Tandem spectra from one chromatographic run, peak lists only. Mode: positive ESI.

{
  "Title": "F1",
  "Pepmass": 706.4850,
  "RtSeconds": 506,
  "msms": [[495.263,4],[551.328,6],[552.334,2],[607.392,9],[608.397,3],[663.455,8],[664.454,3],[686.464,2],[686.802,43],[687.137,43],[687.471,26],[687.805,14],[688.138,3],[688.475,2],[706.484,100]]
}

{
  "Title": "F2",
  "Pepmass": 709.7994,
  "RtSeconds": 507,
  "msms": [[495.263,4],[551.327,6],[607.392,9],[663.454,11],[686.803,52],[687.136,56],[687.472,37],[687.807,16],[688.139,6],[706.149,50],[706.485,100],[706.819,77],[707.153,34],[707.225,4],[707.487,15],[707.822,4]]
}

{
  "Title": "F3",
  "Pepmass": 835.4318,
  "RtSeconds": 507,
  "msms": [[685.438,100],[686.442,44],[687.444,11],[833.232,5]]
}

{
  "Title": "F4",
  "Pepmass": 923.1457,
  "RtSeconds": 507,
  "msms": [[685.440,5],[686.444,3],[840.832,2],[860.928,6],[861.265,13],[861.596,14],[861.935,13],[862.262,5],[862.605,2],[866.922,4],[867.257,5],[867.594,4],[867.913,2],[880.277,2],[880.612,3],[880.940,2],[881.289,2],[899.968,2],[900.945,7],[901.280,10],[901.613,7],[901.948,4],[920.295,7],[920.624,9],[920.959,10],[921.296,6],[921.628,3],[923.144,100]]
}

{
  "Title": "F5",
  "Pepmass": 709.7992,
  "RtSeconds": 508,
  "msms": [[495.263,4],[551.328,7],[607.392,8],[663.454,8],[686.801,43],[687.136,47],[687.471,30],[687.806,13],[688.138,4],[706.148,50],[706.483,100],[706.818,76],[707.153,33],[707.221,5],[707.484,16],[707.821,5]]
}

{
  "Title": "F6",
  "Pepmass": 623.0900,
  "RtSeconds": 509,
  "msms": [[99.055,2],[157.101,3],[172.959,2],[186.976,2],[240.951,3],[254.968,3],[268.982,3],[477.992,2],[540.005,5],[558.018,2],[621.321,3],[621.417,3],[623.089,100]]
}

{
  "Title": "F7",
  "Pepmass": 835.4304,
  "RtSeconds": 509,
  "msms": [[685.437,100],[686.440,47],[687.445,12],[833.237,5]]
}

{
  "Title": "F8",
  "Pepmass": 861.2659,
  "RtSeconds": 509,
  "msms": [[409.260,1],[438.284,2],[467.302,2],[496.323,1],[525.354,1],[583.894,1],[685.439,2],[687.132,1],[803.549,1],[803.874,1],[816.550,1],[817.048,2],[837.570,2],[837.900,4],[838.242,2],[840.077,2],[840.333,5],[840.585,4],[840.834,4],[841.088,2],[841.354,1],[841.590,1],[857.582,3],[857.916,2],[858.251,2],[858.587,1],[859.576,1],[861.266,100]]
}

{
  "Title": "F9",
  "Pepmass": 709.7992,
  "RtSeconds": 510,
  "msms": [[551.327,6],[607.391,6],[663.455,7],[686.802,36],[687.136,35],[687.470,24],[687.804,12],[688.140,4],[706.149,52],[706.483,100],[706.818,79],[707.154,37],[707.214,5],[707.484,17],[707.821,5]]
}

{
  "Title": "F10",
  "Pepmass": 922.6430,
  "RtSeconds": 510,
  "msms": [[157.100,4],[685.436,6],[686.435,2],[687.143,3],[687.460,2],[860.929,16],[861.264,31],[861.600,23],[861.937,16],[862.264,5],[862.607,3],[866.920,2],[867.258,3],[867.933,2],[871.919,2],[880.274,3],[880.615,5],[899.287,2],[900.296,2],[900.941,6],[901.282,8],[901.609,8],[901.947,6],[919.601,2],[920.292,8],[920.627,18],[920.966,11],[922.644,100]]
}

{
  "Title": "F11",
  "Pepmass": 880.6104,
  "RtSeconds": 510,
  "msms": [[217.087,11],[467.300,3],[685.435,6],[687.127,4],[687.473,3],[817.045,3],[838.073,5],[840.081,7],[840.331,15],[840.584,15],[840.836,9],[841.086,4],[852.578,5],[856.919,5],[860.931,55],[861.264,67],[861.598,43],[861.929,17],[862.266,11],[862.596,6],[866.105,3],[876.858,4],[876.943,5],[877.104,3],[877.266,7],[877.610,5],[879.086,3],[880.612,100]]
}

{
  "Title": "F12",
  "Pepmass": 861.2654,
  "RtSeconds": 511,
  "msms": [[409.256,1],[438.283,2],[467.306,1],[496.325,1],[525.349,1],[641.440,1],[687.468,1],[795.555,1],[803.887,2],[816.542,2],[817.050,2],[837.569,3],[837.899,3],[838.242,2],[838.576,2],[840.073,1],[840.331,4],[840.587,6],[840.833,5],[841.086,4],[841.328,1],[841.918,1],[857.580,3],[857.921,2],[858.249,2],[858.586,2],[859.572,1],[861.266,100]]
}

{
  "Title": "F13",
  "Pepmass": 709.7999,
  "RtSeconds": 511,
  "msms": [[686.802,28],[687.137,28],[687.472,17],[687.807,9],[706.149,51],[706.484,100],[706.819,75],[707.154,35],[707.223,5],[707.483,17],[707.822,5]]
}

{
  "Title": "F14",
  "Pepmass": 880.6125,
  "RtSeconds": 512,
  "msms": [[217.052,3],[217.088,5],[685.438,4],[837.817,3],[838.059,3],[840.077,6],[840.336,11],[840.586,14],[840.843,8],[852.581,4],[852.919,3],[860.929,54],[861.266,74],[861.600,53],[861.937,27],[862.266,12],[862.603,5],[876.607,4],[876.862,4],[876.933,3],[877.105,3],[877.268,4],[877.362,4],[877.601,4],[880.612,100]]
}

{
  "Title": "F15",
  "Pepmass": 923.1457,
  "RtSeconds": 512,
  "msms": [[855.089,3],[860.930,9],[861.263,19],[861.599,24],[861.933,16],[862.276,7],[862.595,4],[867.255,3],[867.591,3],[871.589,3],[871.929,6],[872.271,3],[880.277,5],[880.619,5],[880.947,5],[899.622,4],[900.288,4],[900.624,3],[900.948,7],[901.279,10],[901.611,6],[901.944,4],[920.289,15],[920.627,25],[920.961,21],[921.302,13],[921.628,6],[923.143,100]]
}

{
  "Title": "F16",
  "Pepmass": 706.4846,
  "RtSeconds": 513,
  "msms": [[186.105,1],[389.250,1],[438.283,1],[447.291,1],[467.305,1],[551.326,1],[607.392,1],[663.457,2],[686.802,17],[687.138,17],[687.471,8],[687.802,4],[688.141,1],[688.470,1],[703.431,1],[706.484,100]]
}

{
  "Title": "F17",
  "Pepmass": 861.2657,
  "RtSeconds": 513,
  "msms": [[157.081,1],[438.281,2],[467.301,1],[525.351,1],[554.376,1],[554.873,1],[706.477,2],[803.542,2],[816.795,1],[817.051,2],[837.570,4],[837.905,4],[838.239,3],[838.573,2],[840.086,1],[840.328,4],[840.583,5],[840.835,4],[841.087,3],[841.333,2],[841.580,2],[842.564,2],[857.250,2],[857.586,3],[857.921,2],[858.253,2],[858.581,1],[861.264,100]]
}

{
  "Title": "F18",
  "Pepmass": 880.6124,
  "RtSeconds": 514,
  "msms": [[217.087,6],[685.441,3],[686.804,3],[823.561,3],[838.067,3],[840.081,3],[840.334,11],[840.591,9],[840.832,7],[841.083,4],[852.911,4],[857.262,4],[857.581,3],[860.932,56],[861.266,63],[861.597,45],[861.933,24],[862.264,10],[862.601,5],[876.605,4],[876.861,4],[876.932,5],[877.105,4],[877.272,3],[877.596,7],[878.576,4],[879.091,3],[880.614,100]]
}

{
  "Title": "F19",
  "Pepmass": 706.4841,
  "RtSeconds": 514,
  "msms": [[117.064,1],[175.112,1],[389.247,1],[438.283,1],[447.288,1],[525.352,1],[551.325,1],[607.390,1],[663.455,1],[664.459,1],[666.205,1],[679.457,1],[686.801,11],[687.135,10],[687.470,5],[687.804,2],[688.138,1],[688.213,1],[688.475,1],[703.429,1],[703.477,1],[703.719,1],[706.484,100]]
}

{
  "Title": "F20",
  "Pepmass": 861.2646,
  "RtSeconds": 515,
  "msms": [[447.291,1],[467.300,1],[467.806,1],[496.329,1],[583.396,2],[612.412,2],[706.482,1],[803.547,2],[816.544,2],[816.800,2],[817.048,2],[817.289,1],[837.572,3],[837.901,4],[838.235,4],[840.084,2],[840.331,3],[840.583,6],[840.836,4],[841.078,2],[841.328,2],[841.577,1],[842.064,1],[857.584,4],[857.916,2],[858.258,2],[858.578,1],[861.265,100]]
}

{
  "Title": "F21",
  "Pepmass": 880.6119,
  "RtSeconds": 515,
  "msms": [[217.086,3],[409.260,3],[706.485,4],[837.819,4],[837.903,4],[840.083,4],[840.332,11],[840.580,12],[840.832,7],[841.082,4],[841.335,4],[852.581,3],[860.931,46],[861.265,67],[861.598,43],[861.933,23],[862.268,13],[862.601,5],[876.608,4],[876.855,4],[876.964,3],[877.102,5],[877.267,6],[877.351,3],[877.600,4],[878.575,3],[879.081,3],[880.612,100]]
}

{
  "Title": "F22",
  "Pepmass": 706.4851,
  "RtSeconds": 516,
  "msms": [[117.065,1],[175.112,1],[186.105,1],[351.216,1],[380.238,1],[409.259,1],[438.279,1],[447.287,1],[496.327,1],[551.324,1],[559.515,1],[607.393,1],[663.459,1],[686.802,7],[687.137,5],[687.473,3],[687.806,1],[688.143,1],[688.463,1],[702.977,1],[703.236,1],[703.431,1],[706.484,100]]
}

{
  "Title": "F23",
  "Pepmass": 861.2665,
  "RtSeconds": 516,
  "msms": [[409.262,2],[438.281,1],[467.305,2],[496.329,1],[525.348,1],[525.852,1],[583.395,1],[706.486,1],[803.882,1],[816.543,2],[816.796,1],[820.299,1],[837.565,4],[837.904,4],[838.235,4],[838.576,2],[840.084,1],[840.331,4],[840.586,6],[840.835,4],[841.082,4],[841.346,2],[842.064,2],[857.581,4],[857.921,2],[858.244,1],[858.578,1],[861.265,100]]
}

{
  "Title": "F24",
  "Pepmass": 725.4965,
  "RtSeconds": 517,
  "msms": [[685.438,100],[686.441,45],[687.445,10],[706.149,26],[706.486,22],[706.818,17],[707.153,7],[707.480,4],[723.995,6],[725.496,35]]
}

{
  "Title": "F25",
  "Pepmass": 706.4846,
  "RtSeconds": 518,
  "msms": [[117.065,1],[157.081,1],[186.105,1],[389.246,1],[438.281,1],[447.284,1],[496.326,1],[559.517,1],[607.392,1],[663.448,1],[686.803,3],[687.137,3],[687.469,2],[687.805,1],[703.231,1],[703.431,1],[704.426,1],[706.484,100]]
}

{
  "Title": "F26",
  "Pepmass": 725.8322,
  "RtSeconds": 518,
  "msms": [[685.438,100],[686.441,51],[687.442,12],[706.149,36],[706.484,34],[706.817,18],[707.152,11],[723.996,7],[724.248,12],[725.831,56]]
}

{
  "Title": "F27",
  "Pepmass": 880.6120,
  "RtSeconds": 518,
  "msms": [[217.090,3],[706.146,3],[706.485,3],[823.223,3],[840.079,6],[840.333,10],[840.588,6],[840.833,6],[841.095,3],[841.339,3],[856.916,5],[857.591,3],[860.929,48],[861.264,60],[861.600,42],[861.934,21],[862.263,10],[862.596,4],[862.926,3],[866.094,3],[876.599,3],[876.931,5],[877.105,5],[877.270,4],[877.357,4],[877.600,5],[878.579,3],[880.613,100]]
}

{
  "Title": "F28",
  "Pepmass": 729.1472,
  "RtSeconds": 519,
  "msms": [[685.437,100],[686.440,53],[687.442,12],[706.148,48],[706.484,46],[706.819,32],[707.154,12],[707.485,5],[725.497,29],[725.832,52],[726.167,43],[726.502,23],[726.835,7]]
}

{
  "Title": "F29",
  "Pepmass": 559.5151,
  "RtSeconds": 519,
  "msms": [[559.515,100]]
}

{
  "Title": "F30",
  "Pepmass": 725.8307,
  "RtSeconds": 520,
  "msms": [[685.437,100],[686.439,48],[687.443,13],[706.148,45],[706.483,37],[706.818,24],[707.150,10],[707.486,6],[723.994,8],[724.244,12],[725.831,71]]
}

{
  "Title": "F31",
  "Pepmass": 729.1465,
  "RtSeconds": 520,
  "msms": [[685.436,100],[686.439,56],[687.441,11],[706.148,47],[706.482,49],[706.817,34],[707.149,14],[707.486,8],[725.494,37],[725.830,63],[726.165,55],[726.499,27],[726.832,12],[727.169,4]]
}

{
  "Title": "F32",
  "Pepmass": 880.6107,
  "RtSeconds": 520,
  "msms": [[706.148,4],[706.478,5],[840.079,7],[840.334,12],[840.582,13],[840.828,5],[841.085,3],[842.318,4],[856.910,3],[857.245,6],[857.586,3],[857.917,3],[860.931,41],[861.263,57],[861.597,34],[861.934,16],[862.264,9],[862.604,3],[865.855,4],[866.099,3],[876.860,3],[876.936,3],[877.102,4],[877.260,6],[877.361,3],[877.592,6],[877.858,3],[880.610,100]]
}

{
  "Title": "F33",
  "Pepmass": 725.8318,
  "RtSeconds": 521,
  "msms": [[685.437,100],[686.440,51],[687.443,12],[706.150,49],[706.484,40],[706.819,29],[707.152,13],[707.485,5],[723.996,6],[724.248,13],[725.832,88]]
}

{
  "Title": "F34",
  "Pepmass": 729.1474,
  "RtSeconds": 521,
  "msms": [[685.437,100],[686.440,54],[687.443,11],[706.150,54],[706.483,54],[706.818,39],[707.154,15],[707.486,7],[725.496,41],[725.831,84],[726.165,68],[726.500,33],[726.835,12],[727.167,4]]
}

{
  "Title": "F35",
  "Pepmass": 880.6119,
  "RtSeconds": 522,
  "msms": [[217.089,4],[706.151,5],[706.482,6],[706.823,3],[837.568,4],[840.084,3],[840.328,10],[840.583,11],[840.838,7],[841.334,3],[856.920,3],[857.252,5],[857.593,4],[860.929,42],[861.266,52],[861.602,28],[861.933,16],[862.274,9],[862.605,3],[866.603,3],[876.854,3],[876.930,4],[877.103,4],[877.250,6],[877.349,4],[877.594,6],[878.582,3],[880.613,100]]
}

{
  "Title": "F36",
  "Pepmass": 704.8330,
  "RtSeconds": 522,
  "msms": [[117.066,40],[233.160,44],[313.185,38],[351.217,40],[380.238,67],[389.242,69],[409.261,64],[438.287,50],[438.781,40],[447.294,90],[467.311,44],[467.803,44],[496.327,81],[559.518,43],[679.458,66],[686.800,52],[687.135,51],[687.962,45],[688.226,42],[701.467,78],[701.811,47],[702.145,48],[702.476,63],[702.729,100],[702.983,89],[703.237,71]]
}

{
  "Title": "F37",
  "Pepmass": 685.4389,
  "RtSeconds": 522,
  "msms": [[685.438,100]]
}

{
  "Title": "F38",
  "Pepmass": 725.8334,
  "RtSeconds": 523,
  "msms": [[685.439,89],[686.442,43],[687.445,10],[706.150,47],[706.484,43],[706.820,26],[707.155,13],[707.487,4],[723.997,9],[724.248,12],[725.832,100]]
}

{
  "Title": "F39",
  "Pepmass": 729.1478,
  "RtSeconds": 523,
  "msms": [[685.439,90],[686.442,49],[687.445,12],[706.149,50],[706.484,57],[706.818,36],[707.152,18],[707.489,8],[725.499,55],[725.833,100],[726.166,75],[726.501,35],[726.836,14],[727.171,5]]
}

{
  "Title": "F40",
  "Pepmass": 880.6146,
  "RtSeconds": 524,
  "msms": [[706.148,5],[706.485,6],[823.230,4],[840.082,6],[840.339,9],[840.586,9],[840.841,8],[841.085,4],[841.336,3],[856.920,6],[857.252,5],[857.591,4],[860.930,37],[861.267,48],[861.601,33],[861.935,18],[862.273,8],[862.601,5],[863.841,3],[876.604,3],[876.852,4],[876.935,5],[877.271,7],[877.355,7],[877.590,7],[877.935,3],[878.099,4],[880.614,100]]
}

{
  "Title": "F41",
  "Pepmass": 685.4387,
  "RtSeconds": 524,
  "msms": [[661.450,1],[685.438,100]]
}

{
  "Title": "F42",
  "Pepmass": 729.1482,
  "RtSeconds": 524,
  "msms": [[685.438,82],[686.442,44],[687.445,10],[706.151,47],[706.485,48],[706.820,32],[707.152,13],[707.487,5],[725.497,53],[725.833,100],[726.168,80],[726.501,38],[726.835,15],[727.170,5]]
}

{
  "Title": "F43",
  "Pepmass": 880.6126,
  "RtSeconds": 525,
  "msms": [[496.327,3],[583.397,3],[706.489,3],[822.897,3],[823.238,3],[823.564,3],[840.081,4],[840.333,9],[840.587,9],[840.835,6],[841.077,4],[856.914,4],[857.259,7],[857.593,6],[860.931,32],[861.267,41],[861.600,32],[861.933,17],[862.267,8],[862.594,3],[869.346,3],[876.606,3],[876.848,3],[876.930,4],[877.113,4],[877.267,5],[877.596,7],[880.614,100]]
}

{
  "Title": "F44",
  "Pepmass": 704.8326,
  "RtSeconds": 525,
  "msms": [[117.063,45],[175.112,41],[233.161,30],[371.234,31],[380.240,51],[389.241,36],[409.257,43],[438.284,62],[447.291,59],[467.306,50],[496.326,59],[505.332,49],[525.347,59],[551.324,28],[554.377,32],[554.873,29],[563.375,39],[583.386,29],[612.402,29],[679.460,37],[688.211,29],[701.146,33],[701.473,39],[701.807,33],[702.485,33],[702.733,100],[702.981,68],[703.228,49]]
}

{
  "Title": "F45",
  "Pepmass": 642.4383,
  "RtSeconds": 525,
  "msms": [[64.943,2],[157.098,2],[172.961,2],[186.976,2],[195.084,2],[206.123,2],[240.952,4],[254.964,2],[267.108,2],[559.513,5],[560.515,2],[628.426,2],[639.411,2],[640.582,2],[642.438,100]]
}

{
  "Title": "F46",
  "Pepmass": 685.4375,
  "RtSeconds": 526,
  "msms": [[661.777,1],[685.437,100]]
}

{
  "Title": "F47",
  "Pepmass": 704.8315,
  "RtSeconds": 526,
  "msms": [[117.064,48],[157.078,29],[186.104,31],[380.238,47],[389.241,62],[409.259,44],[409.764,35],[438.282,64],[438.785,35],[447.286,75],[467.305,85],[496.326,53],[496.828,30],[554.372,44],[583.386,33],[607.383,30],[621.414,44],[663.453,33],[679.473,46],[685.208,30],[701.139,36],[701.466,64],[701.813,72],[702.139,34],[702.478,99],[702.728,100],[702.972,92],[703.227,66]]
}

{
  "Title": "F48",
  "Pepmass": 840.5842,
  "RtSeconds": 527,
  "msms": [[641.440,6],[687.440,8],[706.149,15],[706.475,9],[706.819,11],[725.840,9],[788.871,9],[794.530,14],[794.775,12],[795.033,23],[795.279,11],[805.542,7],[820.060,7],[820.305,7],[820.559,8],[820.792,7],[827.307,7],[836.896,7],[837.235,8],[837.572,48],[837.826,12],[837.903,50],[838.069,13],[838.237,39],[838.312,15],[838.567,36],[838.826,7],[840.582,100]]
}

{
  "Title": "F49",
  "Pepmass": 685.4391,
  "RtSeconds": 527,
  "msms": [[661.454,1],[661.788,1],[666.208,1],[685.438,100]]
}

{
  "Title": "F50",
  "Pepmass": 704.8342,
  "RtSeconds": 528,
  "msms": [[117.064,57],[157.083,38],[175.116,61],[351.217,36],[380.238,44],[389.241,61],[409.260,38],[438.284,48],[438.785,43],[447.291,86],[467.305,37],[505.334,41],[525.348,46],[554.874,46],[621.420,42],[663.459,37],[688.217,46],[701.468,50],[701.812,38],[702.482,64],[702.729,96],[702.985,100],[703.228,61]]
}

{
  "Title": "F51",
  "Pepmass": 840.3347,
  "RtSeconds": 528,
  "msms": [[532.023,6],[686.448,10],[687.446,9],[706.150,7],[706.485,14],[725.503,9],[725.830,8],[794.536,11],[794.776,18],[795.032,15],[795.524,6],[805.783,6],[818.564,10],[819.794,8],[820.549,13],[820.803,8],[822.561,6],[836.572,7],[836.800,6],[837.574,45],[837.812,11],[837.905,47],[838.074,21],[838.242,39],[838.317,14],[838.573,35],[838.809,6],[840.332,100]]
}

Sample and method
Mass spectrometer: impact HD
Time: 48 h
Material: bacterial culture extract
Run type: medium control
Medium: Nutrient Broth
Project: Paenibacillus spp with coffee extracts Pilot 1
